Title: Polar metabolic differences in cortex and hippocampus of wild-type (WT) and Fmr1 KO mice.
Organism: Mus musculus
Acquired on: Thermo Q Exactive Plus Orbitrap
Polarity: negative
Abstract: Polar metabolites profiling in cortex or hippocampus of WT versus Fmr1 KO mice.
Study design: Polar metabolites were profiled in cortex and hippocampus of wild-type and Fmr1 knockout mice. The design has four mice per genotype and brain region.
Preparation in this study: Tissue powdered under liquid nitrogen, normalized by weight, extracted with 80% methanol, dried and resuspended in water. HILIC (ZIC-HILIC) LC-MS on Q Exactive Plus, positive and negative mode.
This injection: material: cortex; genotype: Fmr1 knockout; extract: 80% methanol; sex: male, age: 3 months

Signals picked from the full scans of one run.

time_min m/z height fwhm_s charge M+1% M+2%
6.01 199.072 5.3e5 23 1 9 -
6.04 89.023 1.7e7 10 - - -
6.06 76.969 7.2e5 16 - - -
6.06 102.055 6.8e5 20 - - -
6.08 146.045 2.1e6 23 1 6 -
6.13 166.053 7.1e5 23 - - -
6.16 112.050 9.1e5 25 - - -
6.16 377.049 3.9e5 30 - - -
6.23 94.979 3.1e6 33 - - -
6.23 119.034 4.9e5 13 - - -
6.25 89.023 1.4e7 9 - - -
6.25 189.040 1.5e6 25 1 8 -
6.25 76.969 7.9e5 7 - - -
6.25 102.055 6.5e5 6 - - -
6.28 185.021 6.5e6 30 1 5 1
6.28 242.078 1.9e6 19 1 10 1
6.30 124.990 2.6e7 22 1 2 5
6.33 93.033 1.3e6 7 - - -
6.33 102.055 6.2e5 10 - - -
6.33 272.972 3.9e5 14 1 6 -
6.35 79.956 5.8e5 22 - - -
6.35 106.980 4.8e5 22 - - -
6.35 124.993 3.9e5 9 - - -
6.37 89.023 1.1e7 6 - - -
6.37 163.060 7.5e5 19 1 6 -
6.42 107.035 4.5e5 22 - - -
6.47 102.055 6.1e5 6 - - -
6.49 243.062 1.2e6 16 1 9 2
6.52 93.033 1.3e6 91 - - -
6.54 112.050 7.8e5 7 - - -
6.54 166.053 7.1e5 19 - - -
6.59 116.071 2.2e6 19 1 7 -
6.62 89.023 9.7e6 6 - - -
6.62 102.055 6.4e5 17 - - -
6.62 114.055 4.2e5 9 - - -
6.64 151.025 9.6e6 20 1 6 -
6.64 173.056 7.5e5 19 1 7 -
6.78 94.979 2.5e6 13 - - -
6.78 166.053 6.1e5 10 - - -
6.78 142.998 3.9e5 20 - - -
6.79 282.085 4.1e6 20 - - -
6.81 76.969 9.3e5 33 - - -
6.83 89.023 1.0e7 7 - - -
6.83 129.018 1.4e6 94 1 6 -
6.84 283.088 4.3e5 20 1 12 -
6.88 114.055 1.7e6 19 1 6 -
6.90 102.055 7.1e5 9 - - -
6.90 172.957 5.9e5 65 - - -
6.93 89.023 7.8e6 4 - - -
7.00 89.023 9.1e6 7 - - -
7.02 180.066 6.9e6 17 1 9 1
7.02 142.998 8.2e5 23 - - -
7.02 383.124 5.1e5 11 - - -
7.02 354.032 4.7e5 14 - - -
7.02 202.048 4.6e5 19 1 10 -
7.02 212.023 3.8e5 16 - - -
7.07 112.050 8.3e5 10 - - -
7.07 151.060 6.2e5 17 1 5 -
7.07 102.055 6.0e5 9 - - -
7.10 89.023 9.0e6 7 - - -
7.10 106.040 7.0e5 9 - - -
7.12 76.969 9.3e5 27 - - -
7.17 89.023 7.6e6 6 - - -
7.19 383.114 6.6e5 14 1 16 5
7.19 166.053 5.5e5 56 - - -
7.21 101.023 6.7e5 19 1 6 -
7.24 173.092 1.2e6 17 1 7 -
7.24 142.998 4.8e5 13 - - -
7.31 102.055 6.9e5 7 1 6 -
7.33 112.050 9.3e5 7 - - -
7.33 116.071 4.2e5 7 - - -
7.36 135.029 1.2e7 20 1 5 1
7.36 327.057 4.0e5 17 - - -
7.41 89.023 8.6e6 9 - - -
7.41 111.019 6.8e5 20 - - -
7.41 106.040 5.0e5 12 - - -
7.43 102.055 6.9e5 6 - - -
7.45 572.081 3.7e6 22 1 19 5
7.45 287.052 9.2e5 18 - - -
7.45 112.050 7.8e5 17 - - -
7.48 76.969 8.9e5 74 - - -
7.53 89.023 7.3e6 7 - - -
7.53 78.958 3.9e5 7 - - -
7.55 245.043 8.0e6 16 1 7 2
7.55 96.968 7.1e5 13 - - -
7.58 167.020 8.0e5 16 1 6 -
7.58 211.001 5.3e5 16 1 6 -
7.60 166.974 4.9e5 19 - - -
7.62 199.001 8.5e5 17 - - -
7.65 78.958 5.4e5 7 - - -
7.67 348.087 4.4e5 22 1 13 6
7.72 181.071 1.3e6 19 1 7 -
7.74 106.040 7.6e5 6 - - -
7.74 102.055 6.4e5 10 - - -
7.74 87.007 4.6e5 13 - - -
7.77 360.087 6.2e5 22 - - -
7.77 111.008 6.2e5 13 - - -
7.82 102.055 4.8e5 6 - - -
7.82 189.087 4.3e5 14 - - -
7.82 664.118 6.5e6 20 1 24 6
7.82 378.098 1.3e6 20 1 14 4
7.84 331.555 6.1e5 21 - - -
7.84 498.164 4.8e5 10 1 20 5
7.84 78.958 3.5e5 4 - - -
7.86 290.088 9.3e5 14 1 13 -
7.86 217.048 7.2e5 16 1 8 33
7.89 88.039 2.4e6 6 - - -
7.89 617.205 1.0e6 10 1 27 7
7.89 118.050 9.4e5 6 - - -
7.91 308.099 1.9e7 13 1 12 2
7.91 226.996 1.0e7 23 1 7 33
7.91 173.008 2.9e6 51 1 6 1
7.91 99.007 1.6e6 17 1 4 -
7.91 191.019 1.3e6 39 1 7 -
7.91 87.007 1.1e6 17 - - -
7.91 78.958 5.0e5 4 - - -
7.91 270.946 4.2e5 13 1 8 86
7.94 89.023 8.7e6 9 - - -
7.94 275.054 8.3e5 20 1 12 38
7.94 111.008 8.2e5 10 1 8 -
7.94 170.045 4.3e5 13 1 7 -
7.96 655.163 1.5e6 10 1 25 8
7.96 226.012 1.0e6 25 - - -
7.98 197.807 1.7e6 21 1 2 53
7.98 195.810 1.3e6 23 - - -
7.98 162.838 1.0e6 17 - - -
7.98 160.841 1.0e6 18 - - -
7.98 145.013 5.5e5 21 - - -
7.98 185.012 4.7e5 17 - - -
7.98 85.028 4.3e5 30 - - -
7.98 134.046 3.7e5 10 - - -
7.99 382.551 8.1e5 29 2 25 -
8.01 118.050 1.4e6 11 1 6 -
8.01 89.042 6.8e5 7 - - -
8.01 242.080 3.3e6 17 1 8 2
8.01 256.096 1.7e6 21 1 10 -
8.03 171.006 5.6e6 24 1 4 -
8.03 318.096 1.8e6 21 1 10 3
8.03 292.073 1.7e6 17 1 11 35
8.03 78.958 6.9e5 17 - - -
8.03 766.109 6.6e5 29 1 26 8
8.03 263.071 3.9e5 21 - - -
8.05 88.039 2.8e7 4 - - -
8.05 129.018 9.9e5 9 - - -
8.05 106.040 5.4e5 6 - - -
8.05 131.064 4.5e5 7 - - -
8.06 693.120 3.6e6 21 1 23 5
8.06 603.159 1.6e6 14 1 21 5
8.08 197.021 1.3e6 23 1 7 -
8.08 346.056 7.3e7 24 1 11 2
8.08 424.033 6.2e5 23 - - -
8.10 154.061 1.9e6 21 - - -
8.10 202.072 4.6e5 23 - - -
8.11 540.054 3.1e6 27 1 17 -
8.11 662.103 1.9e6 27 1 25 -
8.13 166.038 6.7e5 11 - - -
8.15 208.985 1.6e6 31 - - -
8.15 387.165 4.3e6 12 1 13 -
8.17 88.039 5.6e7 13 - - -
8.17 89.023 1.2e7 34 - - -
8.17 93.033 1.2e6 7 - - -
8.18 261.132 5.9e5 11 - - -
8.18 608.195 4.4e5 14 1 25 -
8.20 165.040 1.4e6 17 1 6 -
8.20 283.114 6.9e5 12 - - -
8.20 146.064 5.5e5 6 - - -
8.20 477.126 4.6e5 16 1 18 -
8.22 130.061 1.9e7 17 1 4 1
8.22 142.998 4.5e6 31 - - -
8.22 89.042 1.9e6 11 1 14 -
8.22 793.173 9.1e5 18 1 33 10
8.22 210.982 5.4e5 28 - - -
8.24 93.033 1.2e6 8 - - -
8.24 134.046 4.3e5 6 - - -
8.24 88.042 3.6e5 13 - - -
8.27 181.028 5.5e5 14 - - -
8.27 106.040 4.6e5 6 - - -
8.29 218.067 1.4e6 16 - - -
8.29 129.018 8.8e5 7 - - -
8.29 126.002 8.4e5 4 - - -
8.29 79.956 5.8e5 4 - - -
8.31 88.039 4.4e7 7 1 4 -
8.31 112.050 5.4e6 16 1 5 -
8.31 128.034 4.9e6 7 - - -
8.31 319.079 5.9e5 8 1 13 11
8.31 147.029 5.3e5 38 - - -
8.31 298.113 3.7e5 9 - - -
8.34 195.050 3.2e6 27 1 8 2
8.34 333.050 9.3e5 9 1 10 3
8.34 146.058 5.1e5 16 - - -
8.34 144.066 4.9e5 13 - - -
8.34 126.010 3.6e5 6 - - -
8.34 231.062 1.4e6 10 - - -
8.36 145.061 6.7e7 16 1 6 1
8.36 188.056 1.1e7 13 1 9 1
8.36 127.050 7.1e6 14 1 6 -
8.36 94.979 2.0e6 18 - - -
8.36 129.018 7.4e5 13 - - -
8.36 170.045 3.9e5 14 - - -
8.37 261.073 6.7e5 10 1 12 -
